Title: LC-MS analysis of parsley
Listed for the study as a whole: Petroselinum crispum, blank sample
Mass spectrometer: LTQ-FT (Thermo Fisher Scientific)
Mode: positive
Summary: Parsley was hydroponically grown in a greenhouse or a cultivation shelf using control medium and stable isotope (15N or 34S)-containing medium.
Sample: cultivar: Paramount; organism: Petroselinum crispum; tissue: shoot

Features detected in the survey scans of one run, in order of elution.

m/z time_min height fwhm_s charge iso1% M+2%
282.2789 91.10 7.8e4 182 - - -
888.5315 91.40 1.2e5 72 - - -
658.4126 91.40 1.2e5 90 - - -
853.4945 91.40 1.0e5 72 - - -
909.4600 91.40 8.0e4 90 - - -
893.4877 91.40 5.1e4 72 - - -
618.4271 91.70 8.0e5 72 - - -
601.4242 91.70 4.3e5 108 - - -
634.4078 91.70 1.4e5 72 - - -
651.4232 91.70 8.5e4 127 - - -
617.4213 91.70 7.5e4 90 - - -
633.4150 91.70 2.4e4 108 - - -
562.0735 91.70 2.3e4 153 - - -
613.6931 91.70 1.7e4 182 - - -
640.5606 92.00 2.1e4 192 - - -
718.4707 92.30 4.9e4 84 - - -
517.7176 92.30 3.1e4 109 - - -
449.2662 92.30 2.9e4 138 - - -
615.7955 92.62 1.8e4 243 - - -
522.3553 93.04 4.4e5 102 1 30 -
833.4389 93.04 2.1e4 156 - - -
734.4403 93.04 2.0e4 210 - - -
1120.6287 93.70 2.2e4 120 - - -
618.4266 94.00 1.1e6 72 1 41 -
635.4300 94.00 3.4e5 72 1 38 10
583.4142 94.00 3.0e5 72 1 43 -
601.4247 94.00 2.9e5 72 1 44 -
657.4133 94.00 9.1e4 72 - - -
633.4150 94.00 5.4e4 123 - - -
652.4321 94.00 4.1e4 119 - - -
421.2011 94.30 9.2e4 54 - - -
698.4471 94.60 1.1e6 72 1 40 -
645.4001 94.60 3.6e5 72 - - -
307.2271 94.60 4.5e4 54 - - -
297.2416 94.60 2.5e4 108 - - -
719.3765 94.90 9.5e5 72 1 40 -
703.4022 94.90 4.4e5 72 - - -
501.3574 94.90 2.1e5 54 - - -
962.2490 94.90 3.4e4 512 - - -
673.3854 95.20 1.3e5 87 1 58 -
634.4151 95.20 6.6e4 105 - - -
614.2945 95.20 5.7e4 123 - - -
843.1004 95.20 4.3e4 541 - - -
959.6759 95.20 3.5e4 181 - - -
717.5050 95.20 2.7e4 163 - - -
839.1653 95.20 1.9e4 296 - - -
671.9656 95.20 1.5e4 123 - - -
393.2035 95.48 8.1e5 51 - - -
353.2108 95.48 5.6e5 69 - - -
617.4201 95.48 4.9e5 195 - - -
710.4465 95.48 3.5e5 87 - - -
287.0912 95.48 1.3e5 69 - - -
634.4212 95.48 6.4e4 177 - - -
517.7186 95.48 3.9e4 159 - - -
847.0687 95.48 2.5e4 220 - - -
618.4261 95.75 9.8e5 69 1 43 -
601.4243 95.75 2.1e5 69 - - -
747.0872 95.75 2.8e4 202 - - -
394.9068 95.75 2.2e4 69 - - -
555.2735 95.75 2.0e4 242 - - -
658.4127 96.05 6.1e4 105 - - -
519.2115 96.05 4.2e4 340 - - -
698.4483 96.35 2.2e5 72 - - -
719.3772 96.35 2.0e5 54 - - -
663.4037 96.35 5.4e4 98 - - -
890.5503 96.35 3.2e4 98 - - -
562.0728 96.35 2.9e4 239 - - -
518.8393 96.35 2.6e4 220 - - -
1122.3484 96.35 2.4e4 272 - - -
962.2382 96.65 3.9e4 116 - - -
585.4295 96.95 3.9e4 116 - - -
653.5318 96.95 2.4e4 204 1 51 -
327.2711 97.37 2.0e5 684 1 21 -
885.4551 97.37 1.9e5 98 - - -
864.5259 97.37 1.7e5 116 - - -
847.4997 97.37 1.0e5 98 - - -
565.1553 97.37 2.0e4 344 - - -
817.4494 97.68 1.8e5 80 1 46 -
796.5213 97.68 1.7e5 80 1 52 -
801.4750 97.68 7.6e4 116 - - -
287.0912 97.68 7.0e4 98 - - -
761.4855 97.68 3.8e4 169 - - -
555.2673 97.68 2.5e4 98 - - -
501.2966 97.68 2.5e4 116 - - -
712.4625 98.58 4.0e4 141 - - -
518.3420 98.58 2.0e4 107 - - -
599.4092 99.16 2.9e6 86 1 45 -
615.4047 99.16 2.7e6 122 1 52 -
938.5640 99.16 7.8e5 104 - - -
581.3988 99.16 5.6e5 86 1 45 -
633.4144 99.16 4.3e5 86 1 41 14
655.3764 99.16 3.8e5 86 1 46 -
671.3707 99.16 3.1e5 122 1 47 -
639.4024 99.16 2.2e5 86 1 47 -
631.3989 99.16 7.7e4 68 - - -
841.4829 99.16 7.1e4 50 - - -
632.4040 99.16 7.0e4 85 - - -
563.3891 99.16 5.3e4 86 - - -
598.3997 99.16 5.0e4 85 - - -
299.2012 99.16 5.0e4 68 - - -
577.3719 99.44 1.6e5 104 - - -
960.4949 99.72 4.4e5 104 1 44 13
794.5073 99.72 3.3e5 68 1 45 -
815.4348 99.72 2.6e5 68 - - -
940.5723 99.72 1.6e5 158 - - -
282.2791 99.72 1.1e5 210 - - -
739.4726 99.72 4.5e4 87 - - -
583.4140 100.02 5.5e5 123 1 43 10
602.4282 100.02 9.2e4 158 - - -
610.1860 100.02 4.4e4 158 1 57 -
662.4384 100.30 1.8e5 53 - - -
717.5223 100.30 1.2e5 413 - - -
855.5510 100.30 5.6e4 70 - - -
673.2153 100.30 5.0e4 103 - - -
753.3464 100.30 2.9e4 53 - - -
780.5544 100.61 5.9e5 308 1 49 16
651.1555 100.61 1.6e5 193 1 40 -
421.2010 100.61 7.7e4 193 - - -
328.2853 100.61 6.4e4 177 - - -
747.0887 100.61 4.8e4 413 - - -
1124.1109 100.61 4.0e4 334 - - -
555.2751 100.61 3.1e4 124 - - -
681.1604 100.61 2.8e4 123 - - -
591.3885 100.91 1.3e5 88 - - -
619.4341 101.21 2.0e6 107 1 37 -
560.3216 101.21 5.1e4 209 - - -
618.4275 101.48 2.4e6 88 - - -
643.5877 101.48 2.2e5 172 1 46 -
1092.8443 101.48 1.9e5 160 1 70 33
851.6331 101.48 1.4e5 154 - - -
639.5564 101.48 1.4e5 193 - - -
640.5659 101.48 1.3e5 175 1 56 -
503.3362 101.48 1.3e5 107 - - -
833.6255 101.48 1.2e5 154 1 58 -
951.8338 101.48 1.1e5 87 - - -
1286.1635 101.48 1.0e5 118 1 99 -
952.8490 101.48 9.4e4 70 1 51 -
547.3589 101.48 8.7e4 142 - - -
614.7432 101.48 6.6e4 193 - - -
718.5117 101.48 5.7e4 104 - - -
954.8649 101.48 4.8e4 141 - - -
716.4415 101.48 4.8e4 210 - - -
520.3432 101.48 3.9e4 282 - - -
198.1853 101.48 3.8e4 175 - - -
615.7918 101.48 3.7e4 201 - - -
716.4353 101.78 7.4e4 181 - - -
735.5318 101.78 7.3e4 210 - - -
459.3077 101.78 4.6e4 141 - - -
565.1611 101.78 3.7e4 207 - - -
677.0175 101.78 3.2e4 158 - - -
801.4552 102.08 1.9e5 87 - - -
699.5174 102.08 5.0e4 136 - - -
560.7601 102.08 2.7e4 243 - - -
751.5309 102.38 1.6e5 70 1 60 -
666.6038 102.65 3.4e5 136 1 55 -
443.2191 102.65 5.9e4 111 - - -
869.5556 102.94 5.8e4 65 - - -
737.3630 102.94 5.1e4 208 - - -
825.5378 102.94 4.7e4 56 - - -
271.1881 102.94 4.7e4 185 - - -
967.4142 103.17 6.4e4 342 - - -
617.4198 103.32 5.9e6 43 1 43 -
655.3761 103.32 1.9e6 43 - - -
639.4020 103.32 1.4e6 43 1 43 -
221.1537 103.32 1.3e5 46 - - -
750.2035 103.32 9.3e4 309 - - -
665.4052 103.32 7.9e4 133 - - -
748.6432 103.32 6.2e4 377 - - -
1127.6395 103.48 7.4e4 90 - - -
704.4155 103.48 7.0e4 66 - - -
517.3502 103.48 6.8e4 102 - - -
677.0252 103.48 5.1e4 118 - - -
599.4089 103.66 3.7e7 74 1 47 14
615.4047 103.66 2.3e6 88 1 54 -
565.4043 103.66 6.0e5 77 1 45 -
435.2896 103.66 4.8e5 56 1 32 -
649.4113 103.66 3.4e5 66 1 43 -
633.4134 103.66 3.0e5 122 1 46 -
645.4150 103.66 2.9e5 66 - - -
631.3994 103.66 2.0e5 86 - - -
661.4093 103.66 1.8e5 86 - - -
632.4040 103.66 1.7e5 74 - - -
600.3229 103.66 1.2e5 74 - - -
562.9529 103.66 1.1e5 116 - - -
597.3928 103.66 9.5e4 86 - - -
688.4248 103.66 8.4e4 68 - - -
1120.6035 103.66 7.0e4 282 - - -
612.6470 103.66 6.5e4 307 - - -
480.4927 103.66 6.2e4 122 - - -
629.3855 103.66 6.1e4 56 - - -
482.1021 103.66 5.8e4 274 - - -
675.7505 103.66 5.5e4 220 - - -
599.6111 103.66 5.0e4 66 1 60 -
599.6458 103.66 4.8e4 74 - - -
481.1342 103.66 4.5e4 102 - - -
599.1765 103.66 4.3e4 74 - - -
520.7165 103.66 4.0e4 149 - - -
583.4148 103.93 1.1e6 93 1 46 -
507.3461 103.93 4.3e5 77 1 36 -
964.8255 103.93 1.2e5 133 - - -
502.6259 103.93 1.1e5 83 - - -
643.4001 103.93 1.1e5 57 - - -
962.2469 103.93 1.0e5 116 - - -
598.4053 103.93 9.8e4 77 - - -
561.1953 103.93 8.4e4 344 - - -
563.8336 103.93 6.1e4 309 - - -
518.4620 103.93 5.4e4 133 - - -
673.2203 103.93 5.4e4 142 - - -
517.9665 103.93 3.2e4 151 - - -
609.2710 104.15 1.7e6 68 - - -
581.3997 104.15 1.6e5 109 1 53 -
947.5141 104.41 6.8e5 43 - - -
931.5412 104.41 3.1e5 43 - - -
733.5233 104.41 4.5e4 59 - - -
780.5603 104.61 7.4e4 59 - - -
751.5347 104.61 5.8e4 59 - - -
